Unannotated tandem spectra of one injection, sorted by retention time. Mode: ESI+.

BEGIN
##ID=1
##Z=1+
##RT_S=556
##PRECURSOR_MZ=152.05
│ m/e │ abundance │
│ 54.020 │ 50 │
│ 58.066 │ 291 │
│ 59.074 │ 363 │
│ 152.048 │ 1000 │
END

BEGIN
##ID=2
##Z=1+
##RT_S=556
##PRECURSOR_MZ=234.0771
│ m/e │ abundance │
│ 88.022 │ 49 │
│ 111.129 │ 44 │
│ 112.074 │ 438 │
│ 118.862 │ 47 │
│ 144.993 │ 1000 │
│ 209.042 │ 51 │
│ 234.078 │ 661 │
END

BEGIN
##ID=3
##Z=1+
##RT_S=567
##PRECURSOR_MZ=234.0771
│ m/e │ abundance │
│ 112.074 │ 421 │
│ 144.993 │ 1000 │
│ 234.077 │ 514 │
END

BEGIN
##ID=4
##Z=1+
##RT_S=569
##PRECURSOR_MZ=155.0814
│ m/e │ abundance │
│ 58.066 │ 62 │
│ 95.061 │ 843 │
│ 109.065 │ 46 │
│ 110.072 │ 59 │
│ 131.962 │ 64 │
│ 137.071 │ 1000 │
│ 149.973 │ 84 │
│ 155.082 │ 538 │
END

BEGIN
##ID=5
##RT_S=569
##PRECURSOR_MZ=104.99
│ m/e │ abundance │
│ 70.066 │ 772 │
│ 88.076 │ 1000 │
END

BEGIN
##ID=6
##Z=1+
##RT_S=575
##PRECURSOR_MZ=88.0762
│ m/e │ abundance │
│ 70.066 │ 339 │
│ 72.045 │ 45 │
│ 72.082 │ 217 │
│ 88.077 │ 1000 │
END

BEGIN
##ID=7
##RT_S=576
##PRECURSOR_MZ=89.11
│ m/e │ abundance │
│ 70.066 │ 298 │
│ 71.069 │ 42 │
│ 72.045 │ 212 │
│ 72.082 │ 1000 │
END

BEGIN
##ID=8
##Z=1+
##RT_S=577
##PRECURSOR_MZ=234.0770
│ m/e │ abundance │
│ 112.074 │ 311 │
│ 144.993 │ 1000 │
│ 155.688 │ 42 │
│ 234.077 │ 445 │
END

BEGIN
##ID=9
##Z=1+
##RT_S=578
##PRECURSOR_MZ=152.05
│ m/e │ abundance │
│ 51.061 │ 34 │
│ 55.081 │ 38 │
│ 58.066 │ 263 │
│ 59.074 │ 411 │
│ 67.091 │ 38 │
│ 127.076 │ 48 │
│ 152.048 │ 1000 │
END

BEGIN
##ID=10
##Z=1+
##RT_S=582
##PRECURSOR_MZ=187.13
│ m/e │ abundance │
│ 83.086 │ 167 │
│ 88.022 │ 1000 │
│ 104.993 │ 143 │
│ 105.049 │ 43 │
│ 187.127 │ 272 │
END

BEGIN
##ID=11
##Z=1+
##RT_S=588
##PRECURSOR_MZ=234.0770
│ m/e │ abundance │
│ 112.074 │ 405 │
│ 144.993 │ 1000 │
│ 234.078 │ 584 │
END

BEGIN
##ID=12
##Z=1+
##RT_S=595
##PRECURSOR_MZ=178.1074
│ m/e │ abundance │
│ 88.022 │ 149 │
│ 88.077 │ 84 │
│ 114.092 │ 138 │
│ 132.102 │ 1000 │
│ 178.108 │ 732 │
END

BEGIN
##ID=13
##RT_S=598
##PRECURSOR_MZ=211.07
│ m/e │ abundance │
│ 90.092 │ 875 │
│ 119.055 │ 187 │
│ 194.043 │ 235 │
│ 211.070 │ 1000 │
END

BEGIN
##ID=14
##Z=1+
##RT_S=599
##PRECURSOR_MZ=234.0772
│ m/e │ abundance │
│ 112.074 │ 464 │
│ 144.993 │ 1000 │
│ 234.078 │ 586 │
END

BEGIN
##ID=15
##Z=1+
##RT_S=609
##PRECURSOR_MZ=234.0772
│ m/e │ abundance │
│ 112.074 │ 391 │
│ 144.993 │ 1000 │
│ 234.078 │ 567 │
END

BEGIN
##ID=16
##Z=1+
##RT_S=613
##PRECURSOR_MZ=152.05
│ m/e │ abundance │
│ 58.066 │ 294 │
│ 59.074 │ 364 │
│ 82.037 │ 32 │
│ 87.953 │ 31 │
│ 152.048 │ 1000 │
END

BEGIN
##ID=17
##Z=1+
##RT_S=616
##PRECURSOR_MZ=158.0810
│ m/e │ abundance │
│ 56.051 │ 139 │
│ 58.066 │ 129 │
│ 70.030 │ 301 │
│ 70.066 │ 142 │
│ 74.932 │ 417 │
│ 76.929 │ 319 │
│ 82.066 │ 102 │
│ 86.061 │ 240 │
│ 88.077 │ 130 │
│ 100.076 │ 839 │
│ 112.076 │ 1000 │
│ 113.072 │ 114 │
│ 114.056 │ 743 │
│ 128.071 │ 342 │
│ 130.087 │ 561 │
│ 140.071 │ 262 │
│ 142.050 │ 118 │
│ 158.082 │ 121 │
END

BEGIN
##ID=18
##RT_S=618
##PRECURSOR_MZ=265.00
│ m/e │ abundance │
│ 103.040 │ 88 │
│ 223.978 │ 306 │
│ 241.988 │ 1000 │
│ 256.003 │ 221 │
│ 265.004 │ 884 │
END

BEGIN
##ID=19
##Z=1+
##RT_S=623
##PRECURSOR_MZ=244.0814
│ m/e │ abundance │
│ 84.045 │ 83 │
│ 97.029 │ 616 │
│ 130.050 │ 1000 │
│ 180.066 │ 91 │
│ 184.913 │ 51 │
│ 212.169 │ 48 │
│ 212.856 │ 52 │
│ 226.071 │ 122 │
END

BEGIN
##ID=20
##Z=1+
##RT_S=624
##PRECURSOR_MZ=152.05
│ m/e │ abundance │
│ 58.066 │ 337 │
│ 59.074 │ 453 │
│ 111.081 │ 39 │
│ 137.111 │ 35 │
│ 152.047 │ 1000 │
END

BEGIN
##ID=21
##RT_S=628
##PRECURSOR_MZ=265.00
│ m/e │ abundance │
│ 103.040 │ 73 │
│ 223.977 │ 506 │
│ 239.935 │ 60 │
│ 241.988 │ 1000 │
│ 256.003 │ 338 │
END

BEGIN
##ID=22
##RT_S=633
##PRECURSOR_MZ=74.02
│ m/e │ abundance │
│ 54.113 │ 892 │
│ 56.436 │ 892 │
│ 57.132 │ 853 │
│ 66.701 │ 880 │
│ 68.301 │ 1000 │
END

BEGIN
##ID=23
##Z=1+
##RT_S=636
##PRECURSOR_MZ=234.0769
│ m/e │ abundance │
│ 88.022 │ 92 │
│ 104.071 │ 116 │
│ 112.074 │ 290 │
│ 144.994 │ 1000 │
│ 234.077 │ 509 │
END

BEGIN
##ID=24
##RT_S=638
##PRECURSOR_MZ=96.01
│ m/e │ abundance │
│ 54.035 │ 228 │
│ 67.055 │ 246 │
│ 68.051 │ 1000 │
│ 75.070 │ 198 │
END

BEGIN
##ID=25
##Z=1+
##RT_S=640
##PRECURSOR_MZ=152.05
│ m/e │ abundance │
│ 57.065 │ 29 │
│ 58.066 │ 375 │
│ 59.074 │ 454 │
│ 67.079 │ 27 │
│ 152.048 │ 1000 │
END

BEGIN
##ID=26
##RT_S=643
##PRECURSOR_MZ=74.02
│ m/e │ abundance │
│ 56.050 │ 1000 │
│ 66.357 │ 539 │
END

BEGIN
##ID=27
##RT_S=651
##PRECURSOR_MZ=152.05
│ m/e │ abundance │
│ 58.066 │ 372 │
│ 59.074 │ 458 │
│ 62.030 │ 32 │
│ 152.048 │ 1000 │
END

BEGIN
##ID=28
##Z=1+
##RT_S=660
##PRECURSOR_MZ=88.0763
│ m/e │ abundance │
│ 70.066 │ 296 │
│ 72.045 │ 65 │
│ 72.082 │ 117 │
│ 88.077 │ 1000 │
END

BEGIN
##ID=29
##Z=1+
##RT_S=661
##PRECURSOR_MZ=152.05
│ m/e │ abundance │
│ 58.066 │ 255 │
│ 59.074 │ 365 │
│ 132.867 │ 33 │
│ 152.048 │ 1000 │
END

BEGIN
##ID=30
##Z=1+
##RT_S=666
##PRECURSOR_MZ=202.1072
│ m/e │ abundance │
│ 102.092 │ 55 │
│ 142.087 │ 1000 │
│ 176.057 │ 61 │
│ 202.107 │ 639 │
END

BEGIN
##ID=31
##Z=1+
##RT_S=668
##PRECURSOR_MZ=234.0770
│ m/e │ abundance │
│ 112.074 │ 312 │
│ 144.993 │ 1000 │
│ 174.077 │ 211 │
│ 223.873 │ 50 │
│ 234.077 │ 400 │
END

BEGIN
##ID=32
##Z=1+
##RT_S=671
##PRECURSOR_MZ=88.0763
│ m/e │ abundance │
│ 70.066 │ 313 │
│ 72.045 │ 50 │
│ 72.082 │ 121 │
│ 88.077 │ 1000 │
END

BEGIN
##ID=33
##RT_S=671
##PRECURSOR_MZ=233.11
│ m/e │ abundance │
│ 52.076 │ 48 │
│ 55.912 │ 52 │
│ 68.085 │ 51 │
│ 98.987 │ 57 │
│ 100.129 │ 62 │
│ 112.074 │ 298 │
│ 143.921 │ 70 │
│ 144.994 │ 1000 │
│ 160.211 │ 62 │
│ 174.077 │ 831 │
END

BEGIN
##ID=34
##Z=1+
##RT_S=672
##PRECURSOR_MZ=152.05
│ m/e │ abundance │
│ 57.065 │ 36 │
│ 58.066 │ 350 │
│ 59.074 │ 375 │
│ 76.018 │ 39 │
│ 134.060 │ 52 │
│ 152.048 │ 1000 │
END

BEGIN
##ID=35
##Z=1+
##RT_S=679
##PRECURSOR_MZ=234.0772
│ m/e │ abundance │
│ 107.032 │ 44 │
│ 112.074 │ 219 │
│ 144.993 │ 1000 │
│ 146.033 │ 42 │
│ 174.077 │ 203 │
│ 220.909 │ 41 │
│ 234.078 │ 406 │
END

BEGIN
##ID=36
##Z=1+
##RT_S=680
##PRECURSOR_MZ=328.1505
│ m/e │ abundance │
│ 67.089 │ 57 │
│ 98.985 │ 1000 │
│ 114.055 │ 289 │
│ 136.058 │ 66 │
│ 174.992 │ 216 │
│ 227.103 │ 398 │
│ 328.150 │ 398 │
END

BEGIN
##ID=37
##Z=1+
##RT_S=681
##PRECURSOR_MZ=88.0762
│ m/e │ abundance │
│ 70.066 │ 319 │
│ 72.045 │ 51 │
│ 72.082 │ 132 │
│ 88.077 │ 1000 │
END

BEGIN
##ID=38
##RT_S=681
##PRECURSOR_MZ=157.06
│ m/e │ abundance │
│ 98.976 │ 101 │
│ 111.056 │ 346 │
│ 116.972 │ 156 │
│ 139.050 │ 1000 │
│ 157.061 │ 909 │
END

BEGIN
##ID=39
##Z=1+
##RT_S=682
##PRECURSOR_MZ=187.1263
│ m/e │ abundance │
│ 83.086 │ 127 │
│ 88.022 │ 1000 │
│ 187.127 │ 365 │
END

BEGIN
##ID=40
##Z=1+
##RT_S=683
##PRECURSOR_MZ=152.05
│ m/e │ abundance │
│ 56.063 │ 30 │
│ 58.066 │ 320 │
│ 59.074 │ 413 │
│ 123.140 │ 36 │
│ 152.048 │ 1000 │
END

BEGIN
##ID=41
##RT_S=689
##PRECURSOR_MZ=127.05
│ m/e │ abundance │
│ 81.046 │ 498 │
│ 100.925 │ 21 │
│ 107.036 │ 24 │
│ 108.012 │ 44 │
│ 127.051 │ 1000 │
END

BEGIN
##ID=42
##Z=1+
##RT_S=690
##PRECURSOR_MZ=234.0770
│ m/e │ abundance │
│ 82.992 │ 43 │
│ 103.040 │ 47 │
│ 112.074 │ 335 │
│ 144.993 │ 1000 │
│ 234.077 │ 424 │
END

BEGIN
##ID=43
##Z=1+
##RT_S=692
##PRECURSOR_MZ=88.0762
│ m/e │ abundance │
│ 70.066 │ 339 │
│ 72.045 │ 47 │
│ 72.082 │ 129 │
│ 88.077 │ 1000 │
END

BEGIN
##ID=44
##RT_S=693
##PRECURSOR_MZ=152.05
│ m/e │ abundance │
│ 56.937 │ 28 │
│ 58.066 │ 350 │
│ 59.074 │ 435 │
│ 84.877 │ 30 │
│ 99.898 │ 35 │
│ 135.834 │ 40 │
│ 152.048 │ 1000 │
END

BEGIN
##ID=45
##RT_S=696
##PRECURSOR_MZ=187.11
│ m/e │ abundance │
│ 83.086 │ 125 │
│ 88.022 │ 1000 │
│ 104.993 │ 74 │
│ 128.071 │ 160 │
│ 141.103 │ 326 │
│ 187.108 │ 241 │
END

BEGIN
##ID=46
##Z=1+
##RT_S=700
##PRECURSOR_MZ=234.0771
│ m/e │ abundance │
│ 51.600 │ 45 │
│ 53.212 │ 41 │
│ 64.175 │ 47 │
│ 79.123 │ 47 │
│ 97.370 │ 49 │
│ 101.177 │ 49 │
│ 112.074 │ 382 │
│ 136.711 │ 50 │
│ 144.993 │ 1000 │
│ 153.530 │ 56 │
│ 231.577 │ 52 │
│ 234.078 │ 413 │
END

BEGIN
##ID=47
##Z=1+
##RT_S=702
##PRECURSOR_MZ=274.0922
│ m/e │ abundance │
│ 97.029 │ 563 │
│ 127.040 │ 41 │
│ 130.050 │ 1000 │
│ 131.091 │ 42 │
│ 142.050 │ 228 │
│ 147.835 │ 46 │
│ 226.072 │ 169 │
│ 238.071 │ 196 │
│ 256.082 │ 153 │
END

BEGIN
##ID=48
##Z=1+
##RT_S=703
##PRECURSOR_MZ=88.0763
│ m/e │ abundance │
│ 70.066 │ 311 │
│ 72.045 │ 47 │
│ 72.082 │ 129 │
│ 88.077 │ 1000 │
END

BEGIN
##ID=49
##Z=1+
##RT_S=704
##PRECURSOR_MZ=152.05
│ m/e │ abundance │
│ 50.937 │ 37 │
│ 58.066 │ 340 │
│ 59.074 │ 504 │
│ 87.898 │ 38 │
│ 131.142 │ 41 │
│ 152.048 │ 1000 │
END

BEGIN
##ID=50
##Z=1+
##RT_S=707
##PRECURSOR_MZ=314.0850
│ m/e │ abundance │
│ 78.003 │ 60 │
│ 91.055 │ 468 │
│ 140.008 │ 85 │
│ 149.024 │ 157 │
│ 296.074 │ 154 │
│ 314.086 │ 1000 │
END

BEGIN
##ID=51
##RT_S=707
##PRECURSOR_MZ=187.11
│ m/e │ abundance │
│ 83.087 │ 157 │
│ 88.022 │ 1000 │
│ 104.993 │ 64 │
│ 128.071 │ 140 │
│ 141.103 │ 207 │
│ 170.082 │ 44 │
│ 187.109 │ 152 │
END

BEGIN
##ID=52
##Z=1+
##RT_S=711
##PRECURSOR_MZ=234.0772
│ m/e │ abundance │
│ 112.074 │ 294 │
│ 144.994 │ 1000 │
│ 190.027 │ 60 │
│ 234.078 │ 459 │
END

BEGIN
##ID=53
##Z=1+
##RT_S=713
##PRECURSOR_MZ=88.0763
│ m/e │ abundance │
│ 70.066 │ 327 │
│ 72.045 │ 54 │
│ 72.082 │ 123 │
│ 88.077 │ 1000 │
END

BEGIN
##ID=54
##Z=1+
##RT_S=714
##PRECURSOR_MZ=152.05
│ m/e │ abundance │
│ 58.066 │ 279 │
│ 59.074 │ 441 │
│ 67.093 │ 30 │
│ 89.061 │ 34 │
│ 152.047 │ 1000 │
END

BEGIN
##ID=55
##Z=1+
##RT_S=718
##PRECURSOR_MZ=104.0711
│ m/e │ abundance │
│ 58.066 │ 63 │
│ 60.082 │ 67 │
│ 69.034 │ 242 │
│ 86.061 │ 266 │
│ 87.045 │ 1000 │
END

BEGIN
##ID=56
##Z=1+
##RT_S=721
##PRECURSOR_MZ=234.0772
│ m/e │ abundance │
│ 112.074 │ 332 │
│ 131.086 │ 42 │
│ 138.961 │ 42 │
│ 144.993 │ 1000 │
│ 234.078 │ 521 │
END

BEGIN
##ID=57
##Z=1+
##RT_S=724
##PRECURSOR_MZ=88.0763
│ m/e │ abundance │
│ 70.066 │ 309 │
│ 72.045 │ 40 │
│ 72.082 │ 106 │
│ 88.077 │ 1000 │
END

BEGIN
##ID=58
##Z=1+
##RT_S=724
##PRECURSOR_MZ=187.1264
│ m/e │ abundance │
│ 83.086 │ 153 │
│ 88.022 │ 1000 │
│ 104.993 │ 154 │
│ 187.127 │ 359 │
END

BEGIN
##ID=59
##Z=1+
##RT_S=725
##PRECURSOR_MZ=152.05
│ m/e │ abundance │
│ 58.066 │ 226 │
│ 59.074 │ 373 │
│ 152.048 │ 1000 │
END

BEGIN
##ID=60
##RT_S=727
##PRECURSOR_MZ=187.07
│ m/e │ abundance │
│ 83.087 │ 115 │
│ 88.022 │ 870 │
│ 104.993 │ 117 │
│ 105.049 │ 44 │
│ 187.072 │ 1000 │
END

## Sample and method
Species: Bradyrhizobium
Acquired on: Q Exactive
Preparation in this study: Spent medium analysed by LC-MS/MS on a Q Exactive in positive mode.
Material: spent medium
Strain: URHA0013
Method: Q Exactive, positive mode, LC-MS/MS
Treatment: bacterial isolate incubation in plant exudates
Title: Avena isolates exudates uptake
